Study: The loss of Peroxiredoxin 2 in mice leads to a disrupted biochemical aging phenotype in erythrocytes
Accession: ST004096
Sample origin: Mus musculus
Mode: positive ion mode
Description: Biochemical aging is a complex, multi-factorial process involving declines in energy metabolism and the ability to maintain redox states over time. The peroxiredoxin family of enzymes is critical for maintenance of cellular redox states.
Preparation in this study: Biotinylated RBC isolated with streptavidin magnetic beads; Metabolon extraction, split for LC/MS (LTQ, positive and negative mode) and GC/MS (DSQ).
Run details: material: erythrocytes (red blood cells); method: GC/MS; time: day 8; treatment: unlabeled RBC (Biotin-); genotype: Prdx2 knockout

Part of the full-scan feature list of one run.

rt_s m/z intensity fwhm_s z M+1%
884 118.1 1.1e6 1 - -
884 108.1 1.1e6 2 - -
884 217.2 1.1e6 1 - -
884 94.1 1.0e6 2 - -
884 175.2 1.0e6 1 - -
884 199.2 9.7e5 1 - -
884 215.2 9.7e5 1 - -
884 233.3 9.6e5 1 - -
884 122.2 9.5e5 1 - -
884 219.2 9.4e5 2 - -
884 189.2 9.2e5 1 - -
884 191.2 9.1e5 2 - -
884 158.2 9.1e5 1 - -
884 96.1 9.0e5 2 - -
884 77.1 8.7e5 1 - -
884 201.2 8.6e5 1 - -
884 134.2 8.6e5 2 - -
884 185.2 8.6e5 1 - -
884 155.1 8.3e5 1 - -
884 116.1 8.2e5 1 - -
884 326.3 8.1e5 1 - -
884 205.3 7.8e5 2 - -
884 193.2 7.7e5 2 - -
884 177.2 7.6e5 2 - -
884 246.2 7.5e5 2 - -
884 187.2 7.5e5 1 - -
884 92.1 7.4e5 2 - -
884 68.1 7.3e5 2 - -
884 162.2 7.3e5 2 - -
884 214.2 7.3e5 1 - -
884 256.3 7.0e5 1 1 21
884 171.2 6.9e5 1 - -
884 301.3 6.7e5 1 - -
884 127.1 6.7e5 2 - -
884 367.5 6.7e5 2 - -
884 274.4 6.7e5 2 - -
884 70.2 6.5e5 2 - -
884 259.3 6.3e5 1 - -
884 273.3 6.1e5 1 - -
884 325.1 6.0e5 1 - -
884 227.2 5.9e5 1 - -
884 115.1 5.9e5 1 - -
884 142.2 5.9e5 1 - -
884 174.2 5.5e5 1 - -
884 104.2 5.4e5 1 - -
884 169.1 5.4e5 1 - -
884 85.2 5.2e5 2 - -
884 245.2 5.1e5 1 - -
884 229.3 4.9e5 1 - -
884 200.2 4.8e5 1 - -
884 179.2 4.8e5 2 - -
884 216.2 4.7e5 1 - -
884 172.2 4.5e5 1 - -
884 181.2 4.5e5 1 - -
884 327.9 4.4e5 1 - -
884 101.1 4.3e5 1 - -
884 197.3 4.3e5 1 - -
884 340.4 4.2e5 2 - -
884 195.2 4.1e5 1 - -
884 128.1 1.8e6 2 - -
884 72.1 8.5e5 2 - -
884 80.2 7.8e5 1 - -
884 56.1 6.8e5 2 - -
884 341.1 5.6e5 54 - -
897 72.6 5.0e5 2 - -
915 72.5 4.4e5 2 - -
921 72.5 4.6e5 1 - -
922 206.2 4.3e5 5 - -
929 206.6 8.0e5 1 - -
944 340.8 4.1e5 1 - -
950 206.4 4.9e5 3 - -
971 206.5 8.4e5 2 - -
984 311.4 6.4e5 2 1 33
988 206.3 4.3e5 7 - -
1008 147.2 4.4e5 3 - -
1015 72.6 6.2e5 2 - -
1019 206.3 4.1e5 4 - -
1022 206.5 5.7e5 2 - -
1025 72.4 4.4e5 3 - -
1030 206.5 4.3e5 2 - -
